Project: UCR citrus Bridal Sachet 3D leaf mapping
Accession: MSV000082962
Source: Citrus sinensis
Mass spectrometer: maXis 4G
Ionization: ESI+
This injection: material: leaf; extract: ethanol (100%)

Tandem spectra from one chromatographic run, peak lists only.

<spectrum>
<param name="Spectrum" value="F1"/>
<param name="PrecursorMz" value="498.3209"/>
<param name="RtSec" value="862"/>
<MZ>89.0540 121.0618 133.0843 226.9510 277.2223 362.9248 441.2721 494.3108 495.3220 496.3256</MZ>
<int>58 34 41 93 33 29 29 70 1000 291</int>
</spectrum>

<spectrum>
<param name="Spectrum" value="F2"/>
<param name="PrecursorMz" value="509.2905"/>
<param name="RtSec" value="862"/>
<MZ>107.9626 118.9688 134.0609 162.9964 188.0421 210.1149 303.9861 462.9642 507.2990 509.2932</MZ>
<int>40 39 62 50 47 48 73 47 314 1000</int>
</spectrum>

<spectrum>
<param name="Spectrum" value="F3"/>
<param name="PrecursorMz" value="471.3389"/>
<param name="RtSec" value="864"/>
<MZ>133.0804 166.0878 177.1103 200.9480 243.1493 315.1795 359.2118 408.7502 409.2589 465.3155</MZ>
<int>839 545 518 402 429 455 1000 848 411 687</int>
</spectrum>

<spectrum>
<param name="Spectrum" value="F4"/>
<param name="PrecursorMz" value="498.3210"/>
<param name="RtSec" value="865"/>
<MZ>89.0561 121.0598 133.0844 221.1361 226.9492 487.8347 489.3079 494.3217 495.3224 496.3231</MZ>
<int>41 41 37 39 80 42 41 59 1000 242</int>
</spectrum>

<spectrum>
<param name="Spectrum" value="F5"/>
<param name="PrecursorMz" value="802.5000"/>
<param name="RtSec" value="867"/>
<MZ>243.1237 287.1474 391.1963 463.2537 479.2411 551.3041 669.4114 670.4271 798.5491 802.4997</MZ>
<int>28 32 42 27 33 26 40 26 87 1000</int>
</spectrum>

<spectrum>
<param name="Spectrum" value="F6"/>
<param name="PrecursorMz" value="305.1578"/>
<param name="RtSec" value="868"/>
<MZ>113.0549 175.0137 231.0668 234.8636 245.8441 287.1080 289.3373 302.8502 303.1372 305.1567</MZ>
<int>22 33 30 19 23 20 27 26 28 1000</int>
</spectrum>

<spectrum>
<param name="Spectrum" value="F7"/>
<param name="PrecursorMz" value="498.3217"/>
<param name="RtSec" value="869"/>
<MZ>133.0854 226.9504 254.1415 277.2173 489.3068 489.8038 493.3097 494.3136 495.3215 496.3188</MZ>
<int>142 154 59 71 138 71 54 74 1000 212</int>
</spectrum>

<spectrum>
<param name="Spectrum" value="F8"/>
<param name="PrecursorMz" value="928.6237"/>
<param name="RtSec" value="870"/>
<MZ>89.0565 133.0838 226.9508 233.1884 234.1945 277.2232 757.4615 758.4739 911.6022 928.6246</MZ>
<int>123 138 76 180 69 145 203 69 112 1000</int>
</spectrum>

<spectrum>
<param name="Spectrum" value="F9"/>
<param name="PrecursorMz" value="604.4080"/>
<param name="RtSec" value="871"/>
<MZ>89.0542 133.0833 177.1116 233.1911 277.2215 591.3580 597.3969 597.9031 601.3508 604.4106</MZ>
<int>224 269 280 173 143 166 224 164 227 1000</int>
</spectrum>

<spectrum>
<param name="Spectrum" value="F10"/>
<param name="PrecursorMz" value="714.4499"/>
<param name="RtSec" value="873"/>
<MZ>171.0596 199.0912 215.0884 271.1519 287.1481 375.1973 391.1943 479.2508 711.5032 714.4481</MZ>
<int>20 19 17 24 24 25 25 18 45 1000</int>
</spectrum>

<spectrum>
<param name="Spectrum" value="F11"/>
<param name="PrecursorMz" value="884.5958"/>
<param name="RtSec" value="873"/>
<MZ>89.0551 121.0607 133.0841 226.9517 233.1893 277.2170 713.4553 867.5598 868.5840 884.5931</MZ>
<int>143 66 85 35 193 101 41 43 40 1000</int>
</spectrum>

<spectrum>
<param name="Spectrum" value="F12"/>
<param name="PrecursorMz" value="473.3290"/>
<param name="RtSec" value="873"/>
<MZ>89.0565 121.0598 133.0829 166.0878 175.0952 177.1119 233.1899 277.2170 464.8163 467.2909</MZ>
<int>524 313 1000 366 279 389 336 600 660 468</int>
</spectrum>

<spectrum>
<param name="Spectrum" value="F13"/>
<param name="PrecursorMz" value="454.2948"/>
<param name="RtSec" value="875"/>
<MZ>188.1028 221.1372 232.1287 386.7349 389.2227 407.2036 445.2803 451.2980 452.2284 452.2982</MZ>
<int>245 156 235 150 166 142 177 1000 166 256</int>
</spectrum>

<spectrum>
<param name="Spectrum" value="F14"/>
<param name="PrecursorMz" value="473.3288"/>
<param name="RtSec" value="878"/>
<MZ>89.0560 121.0594 133.0825 177.1110 233.1878 407.2133 408.7520 409.2515 459.2751 464.8181</MZ>
<int>394 310 1000 437 521 291 1000 817 432 690</int>
</spectrum>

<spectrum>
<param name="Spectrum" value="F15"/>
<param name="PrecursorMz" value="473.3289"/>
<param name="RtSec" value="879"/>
<MZ>89.0558 91.0529 131.0679 133.0830 177.1109 277.2216 408.7539 459.2837 464.8172 465.3109</MZ>
<int>671 267 346 1000 358 262 779 337 387 279</int>
</spectrum>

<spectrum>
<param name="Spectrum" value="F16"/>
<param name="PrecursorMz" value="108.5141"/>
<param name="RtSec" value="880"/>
<MZ>86.9999 87.9996 88.9950 91.9239 97.0076 98.0114 98.0792 105.9898 106.0111 107.0088</MZ>
<int>676 181 229 171 448 1000 171 295 743 476</int>
</spectrum>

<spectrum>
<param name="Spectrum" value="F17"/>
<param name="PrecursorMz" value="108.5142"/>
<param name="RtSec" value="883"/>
<MZ>77.9920 86.9992 96.0055 97.0061 98.0076 99.0166 99.9428 105.0093 106.0057</MZ>
<int>135 1000 772 84 96 99 75 90 87</int>
</spectrum>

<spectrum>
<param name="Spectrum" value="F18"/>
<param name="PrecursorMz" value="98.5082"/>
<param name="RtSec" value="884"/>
<MZ>79.0156 85.0175 86.0024 87.0002 87.1229 87.9955 90.9426 95.9532 96.0051 97.0059</MZ>
<int>46 88 105 892 39 22 16 18 1000 416</int>
</spectrum>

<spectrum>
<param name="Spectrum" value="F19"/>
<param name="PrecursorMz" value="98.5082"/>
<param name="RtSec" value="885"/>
<MZ>77.9863 84.0002 86.0016 86.0231 86.9996 87.9998 89.9350 95.0054 96.0055 97.0070</MZ>
<int>21 28 43 25 1000 90 18 44 651 160</int>
</spectrum>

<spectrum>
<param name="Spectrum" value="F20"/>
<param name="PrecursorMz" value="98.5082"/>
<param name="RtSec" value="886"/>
<MZ>77.9956 82.9949 86.9997 87.9969 90.9238 90.9425 91.0771 95.0087 96.0057 97.0055</MZ>
<int>80 46 1000 37 24 155 43 142 890 301</int>
</spectrum>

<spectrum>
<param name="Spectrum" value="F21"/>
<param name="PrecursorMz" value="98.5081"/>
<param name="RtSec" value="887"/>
<MZ>77.9936 87.0002 87.9998 90.9451 95.0075 96.0061 97.0039</MZ>
<int>54 1000 148 13 49 844 140</int>
</spectrum>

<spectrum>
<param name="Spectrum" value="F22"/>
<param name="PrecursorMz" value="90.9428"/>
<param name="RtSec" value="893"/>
<MZ>77.9932 79.0158 86.9991 87.9976 88.0187 90.9443</MZ>
<int>136 170 1000 517 449 335</int>
</spectrum>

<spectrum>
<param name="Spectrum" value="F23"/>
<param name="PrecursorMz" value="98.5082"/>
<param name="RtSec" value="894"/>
<MZ>77.9939 86.0002 87.0001 87.0925 88.0009 89.0065 90.9447 95.0089 96.0050 97.0074</MZ>
<int>69 44 1000 23 34 16 51 17 867 43</int>
</spectrum>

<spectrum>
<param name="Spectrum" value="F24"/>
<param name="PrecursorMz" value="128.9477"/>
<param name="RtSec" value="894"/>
<MZ>75.9234 90.9426 104.0233 111.9550 119.0089 120.0254 128.9505</MZ>
<int>276 264 253 195 345 264 1000</int>
</spectrum>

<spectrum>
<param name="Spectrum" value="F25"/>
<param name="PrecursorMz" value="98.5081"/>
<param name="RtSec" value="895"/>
<MZ>76.9932 77.9947 78.9965 86.9650 86.9998 87.0736 88.0044 90.9448 96.0052 97.0066</MZ>
<int>11 28 21 11 1000 13 12 31 824 54</int>
</spectrum>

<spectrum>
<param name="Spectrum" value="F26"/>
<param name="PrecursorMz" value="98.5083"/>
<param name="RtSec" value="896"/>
<MZ>74.9550 77.9960 86.0012 86.9998 87.1048 87.9993 90.9435 95.0065 96.0053 97.0048</MZ>
<int>21 50 53 971 24 31 59 21 1000 46</int>
</spectrum>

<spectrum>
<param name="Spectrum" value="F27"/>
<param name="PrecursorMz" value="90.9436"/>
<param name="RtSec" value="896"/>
<MZ>75.9211 77.9916 79.0160 86.9999 87.0838 87.1066 88.0004 88.0187 88.1209 90.9415</MZ>
<int>46 126 75 1000 37 90 139 137 29 154</int>
</spectrum>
